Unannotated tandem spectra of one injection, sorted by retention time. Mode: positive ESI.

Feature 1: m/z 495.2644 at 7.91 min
495.2628 100
493.3359 64
492.3392 3
441.2182 4
440.2027 6
439.1983 28
429.3437 2
383.1363 6
101.0610 2

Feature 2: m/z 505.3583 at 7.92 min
505.3567 100
503.3916 6
503.3464 4
502.3875 18
337.1621 2
188.0709 2
101.0625 5

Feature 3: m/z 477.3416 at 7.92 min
477.3409 100
475.3324 3
474.3350 1
364.1852 3
363.1793 11
308.1166 3
307.1127 7
252.0522 2
251.0506 12
119.0873 1
113.0633 1
113.0248 2

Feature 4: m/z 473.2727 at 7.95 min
473.2704 100
471.3361 39
418.2134 3
417.2077 24
399.1974 4
390.1751 4
389.1764 13
373.2204 3
371.2002 5
363.1759 5
361.1435 5
343.1315 9
333.1134 8
316.1039 5
315.1028 25
307.1147 8
287.1061 5
287.0711 4
277.0487 3
259.0376 18
251.0524 8
231.0424 3
207.1054 3
185.0104 4
179.0711 29
177.0301 3
159.0202 4
139.0104 2

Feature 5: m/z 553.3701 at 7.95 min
553.3704 100
551.6473 4
551.3964 11
551.3277 4
550.6431 10
550.3909 19
539.3571 2
337.1085 2

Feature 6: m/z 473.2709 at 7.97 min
473.2703 64
471.3688 81
471.3379 100
470.3242 4
453.3459 14
418.2055 10
417.2072 18
371.1942 5
363.1748 14
361.1451 7
343.1410 5
333.1145 5
315.1012 6
307.1106 24
287.0711 6
259.0390 13
251.0499 9
217.1574 4
213.0075 8
207.1003 13
185.0103 11
179.0714 7
169.0907 4
166.9991 5
157.0142 7
139.0031 21
135.1166 7
89.0248 4

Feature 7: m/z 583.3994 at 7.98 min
583.4006 100
581.4106 2
581.2955 1
580.3874 1
463.2155 1

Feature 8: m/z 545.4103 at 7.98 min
545.4087 100
543.3860 6
542.3810 4
501.3569 5
337.1084 10
261.1886 4
115.0754 4

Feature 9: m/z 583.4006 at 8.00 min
583.4007 100
581.4117 1
581.3110 1

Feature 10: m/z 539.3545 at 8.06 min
539.3546 100
537.3494 7
516.8612 3
516.3572 9
509.3496 3
505.2937 4

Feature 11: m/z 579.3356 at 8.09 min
449.1999 7
393.1366 5
375.1260 6
337.0728 2
320.0648 2
319.0618 15
293.1185 4
291.0677 4
275.0718 3
264.0023 9
262.9988 100
244.9878 20
237.0556 9
236.0062 2
235.0036 27
219.0094 8
216.9928 17
199.0033 2
191.0128 3
188.9975 2
181.9952 3
180.9922 55
162.9813 10
152.9964 4
145.0088 2
134.9863 4

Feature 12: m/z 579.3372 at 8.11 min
449.1983 5
393.1359 5
375.1249 5
337.0745 2
319.0615 13
293.1181 4
291.0672 3
275.0724 2
265.0042 2
264.0023 9
262.9989 100
244.9886 23
237.0550 10
235.0041 30
219.0089 8
216.9932 18
199.0034 2
191.0140 3
188.9972 3
181.9957 3
180.9926 58
162.9820 11
152.9978 4
145.0073 3
134.9867 4

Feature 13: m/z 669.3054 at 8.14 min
667.4275 11
666.4878 4
666.4247 7
603.3203 6
602.3232 27
601.3180 100
546.2498 4
545.2543 9
527.2527 7
471.1921 5
401.2215 5
365.1439 5
316.1004 5
315.0990 19
259.0382 11
179.0726 10

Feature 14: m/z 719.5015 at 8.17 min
719.5008 100
717.5172 8
716.9686 11
716.4738 10
715.9030 2
337.1057 1
184.0764 16

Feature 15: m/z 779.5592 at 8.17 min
779.5621 100
777.5339 4
777.4696 2
776.5704 2
776.5156 2
467.3194 2
463.2904 2
338.1138 2
337.1081 4
184.0773 6

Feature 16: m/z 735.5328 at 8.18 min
735.5322 100
733.5098 1
732.9693 1
732.5320 1
732.4996 1
395.2500 1
365.1367 2
184.0752 3

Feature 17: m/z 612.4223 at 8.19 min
612.4211 100
610.4282 1
610.3590 3
609.9162 1
609.8479 1
609.4098 2
609.3445 5
608.8762 1
555.2692 1
491.3141 1
317.1837 1
283.2643 1
175.1516 1

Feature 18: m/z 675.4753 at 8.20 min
675.4747 100
673.9411 3
673.4906 7
673.3436 1
672.9420 10
672.4431 19
366.1396 3
365.1406 23
338.1126 2
337.1090 7

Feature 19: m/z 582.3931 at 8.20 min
582.3939 100
580.3926 3
579.4330 4
579.3793 5
532.8449 4
532.3481 6
319.0648 3
263.0015 8
244.9859 3
235.0034 4
216.9908 10
180.9940 5
137.0987 3

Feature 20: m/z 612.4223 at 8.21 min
612.4211 100
610.3510 1
609.8636 1
609.4011 1
609.3515 2
543.2410 1
389.1733 1
331.0970 1
317.1733 1
315.1022 1
284.2688 1
283.2676 3
269.1383 1
259.0351 1
179.0723 1

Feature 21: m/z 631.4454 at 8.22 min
631.4474 100
629.8926 1
629.4638 9
629.4289 9
628.9249 3
628.4139 6
333.1744 1

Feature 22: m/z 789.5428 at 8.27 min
789.5433 100
787.9403 1
787.4548 1
551.3251 1
365.1417 1
337.1104 2
184.0777 1

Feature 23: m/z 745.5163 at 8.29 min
745.5165 100
743.4119 1
184.0754 2

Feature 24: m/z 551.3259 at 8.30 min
551.3249 100
549.3795 1
549.3104 6
548.3743 1
519.3159 4
496.2667 1
495.2645 6
493.2432 1
478.2592 2
477.2533 11
452.2773 1
451.2698 6
450.2603 2
449.2561 10
421.1930 2
393.1966 2
319.1209 1
298.3557 1

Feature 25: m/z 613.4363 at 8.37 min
613.4356 100
611.9159 17
611.4124 25
331.1781 1
317.1771 1

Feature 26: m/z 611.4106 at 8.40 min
611.4128 100
609.8580 2
609.4105 2
609.3480 18
609.0146 1
608.4315 1
608.3306 1
561.3696 2
537.3083 1
482.3687 1
317.1772 2

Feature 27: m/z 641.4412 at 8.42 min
641.4418 100
639.9094 1
639.4393 1
639.3336 1
638.9380 1
638.8780 1
638.4269 1
337.1093 1
325.2037 2
300.3648 1
153.0918 1

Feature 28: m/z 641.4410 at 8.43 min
641.4414 100
639.4720 1
639.3893 1
638.4436 1
345.2104 1
325.1963 1

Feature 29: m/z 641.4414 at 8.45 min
641.4415 100
639.4548 1
325.2016 1

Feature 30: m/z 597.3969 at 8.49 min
597.3961 100
595.3983 2
595.3308 1
575.8970 1
575.3903 2
574.8986 5
574.3937 6
561.3768 1
545.8665 2
545.3749 1
261.1320 2

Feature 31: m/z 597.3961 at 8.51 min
597.3948 100
595.4167 3
595.3800 3
594.9170 2
594.3976 2
575.8939 2
575.3918 3
574.8954 4
574.3939 11
545.8741 2
545.3692 3
465.2478 2
323.1494 2
261.0407 2
184.8897 2

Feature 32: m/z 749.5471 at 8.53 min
749.5474 100
747.5206 7
747.4472 3
746.5410 5
746.4957 3
365.1391 3
337.1057 4
184.0762 19

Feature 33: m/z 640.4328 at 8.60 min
640.4330 100
638.8744 1
637.4650 1
637.4276 1
619.4100 1
554.3807 1
337.1120 2
325.2069 1
283.2662 1

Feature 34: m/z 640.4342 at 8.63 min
640.4344 100
638.8793 1
638.4124 1
638.3740 1
637.8888 1
637.4404 2
637.3626 1
590.3909 2
582.4290 1
554.8882 1
337.1103 5
325.2073 2

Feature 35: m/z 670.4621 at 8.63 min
670.4639 100
668.4672 1
668.3981 1
667.8933 1
667.5180 1
667.3999 2
365.1373 1
325.2028 1

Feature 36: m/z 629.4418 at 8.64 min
627.9185 14
627.6108 10
627.4236 41
626.9170 78
626.6050 14
626.4170 100
603.9269 8
603.4116 10
563.3824 5
561.3725 8
503.3140 5
485.3083 4
445.2795 6
387.2393 14
369.2316 7
337.1075 4
329.1931 9
317.1803 4
313.1966 4
156.0966 4
117.0915 5
116.0810 4
115.0774 17
81.0331 4

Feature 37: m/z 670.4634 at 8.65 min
670.4641 100
667.5111 1
667.4595 1

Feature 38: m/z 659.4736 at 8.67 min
659.4817 16
657.4951 20
657.4416 14
622.4308 26
621.4315 47
619.4114 11
564.3834 11
563.3885 57
561.3670 12
545.3681 18
506.3461 26
505.3418 44
448.3039 16
447.2996 69
429.2888 17
390.2581 25
389.2575 75
371.2446 22
331.2159 33
313.2050 31
255.1588 14
233.1784 23
186.1269 12
175.1360 65
157.1055 27
117.0933 100
99.0825 14
81.0329 11

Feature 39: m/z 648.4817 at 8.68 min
646.4445 4
646.3750 4
645.4742 6
645.3983 5
604.4109 3
338.1107 10
337.1096 100
309.2270 4
233.1776 10
175.1359 18
158.1302 3
157.1237 9
137.1084 5
117.0925 16
115.0759 12
108.0877 12
101.0980 2
99.0825 7
87.0460 9

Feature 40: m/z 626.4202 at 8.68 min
626.4197 96
624.0420 30
623.0391 100
622.0383 3
603.9163 4
603.4134 7
559.0280 3
542.0190 3
541.0150 8
540.0127 3
478.9974 3
477.9956 3
477.0009 2

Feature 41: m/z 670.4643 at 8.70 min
670.4641 100
617.3131 1
407.2109 3

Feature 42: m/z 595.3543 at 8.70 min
595.3538 100
593.7015 2
593.3381 27
592.4597 2
540.2896 4
539.2872 12
537.2739 3
493.2790 2
465.2216 3
463.1929 2
337.1172 2

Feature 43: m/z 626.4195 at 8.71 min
626.4192 75
624.0428 29
623.0406 100
622.0367 2
603.9171 3
603.4167 7
559.0250 3
542.0190 4
541.0165 11
540.0164 3
479.0033 4
476.9986 2

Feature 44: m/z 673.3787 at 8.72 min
673.3777 4
671.4683 35
670.9665 80
670.4641 100
407.2122 3

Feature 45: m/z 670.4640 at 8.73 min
670.4642 100
667.4156 1
407.2107 2

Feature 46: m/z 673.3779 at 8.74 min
673.3766 10
671.4673 34
670.9662 80
670.4644 100
669.9583 5
407.2109 6

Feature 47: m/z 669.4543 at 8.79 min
669.4539 100
667.7530 1
667.5201 2
667.4120 2
667.0894 3
666.7543 3
666.5104 1
666.4406 1
460.3334 1
459.3241 1
365.1400 1
325.2043 1
311.2976 1

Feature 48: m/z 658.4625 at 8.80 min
656.9464 12
656.4418 18
655.9409 24
655.4395 68
637.3986 10
619.4341 10
561.3694 11
505.3417 10
503.3255 26
448.3041 9
447.3050 15
446.2855 14
445.2835 38
389.2729 8
388.2488 9
387.2409 38
369.2313 14
329.1945 19
311.1881 24
305.1654 14
255.1575 12
231.1631 8
185.1192 14
175.1368 11
173.1190 20
117.0912 23
115.0766 100
97.0647 7

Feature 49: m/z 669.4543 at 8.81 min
669.4534 100
667.4991 1
667.4622 1
667.4018 2
667.0905 2
666.7463 2
666.5038 1
666.4210 1
665.9545 1
505.3456 1
387.2496 1
366.1410 1
365.1413 2
325.1995 1
197.0118 1
121.0145 1

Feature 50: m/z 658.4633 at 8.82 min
656.9400 13
656.4448 32
655.9400 84
655.4390 100
637.7424 5
621.4225 6
563.3826 6
561.3694 10
559.3515 5
504.3196 8
503.3260 15
501.3125 4
485.3168 8
447.2925 7
445.2801 18
388.2519 7
387.2384 27
329.2028 10
311.1880 10
175.1333 9
173.1202 12
157.1169 5
156.0955 8
117.0924 11
115.0764 61
99.0820 5
97.0669 6
81.0306 4

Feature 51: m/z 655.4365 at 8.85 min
655.4382 100
653.4502 2
652.7435 1
652.4163 3
652.0693 1
651.9293 1
633.4348 3
632.9346 3
632.4348 6
603.4205 1
507.3116 1
503.3272 1
445.2816 2
387.2433 1
339.1157 2
338.1131 8
337.1082 12
175.1349 1
115.0754 2

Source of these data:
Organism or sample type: Homo sapiens
Mass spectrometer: maXis
Preparation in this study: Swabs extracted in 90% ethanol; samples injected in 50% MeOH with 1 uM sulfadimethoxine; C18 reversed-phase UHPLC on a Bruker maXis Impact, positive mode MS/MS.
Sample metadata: treatment: after probiotic supplement; material: rectal swab; method: C18 RP-UHPLC, positive, Bruker maXis Impact; clinical group: pregnant
Dataset: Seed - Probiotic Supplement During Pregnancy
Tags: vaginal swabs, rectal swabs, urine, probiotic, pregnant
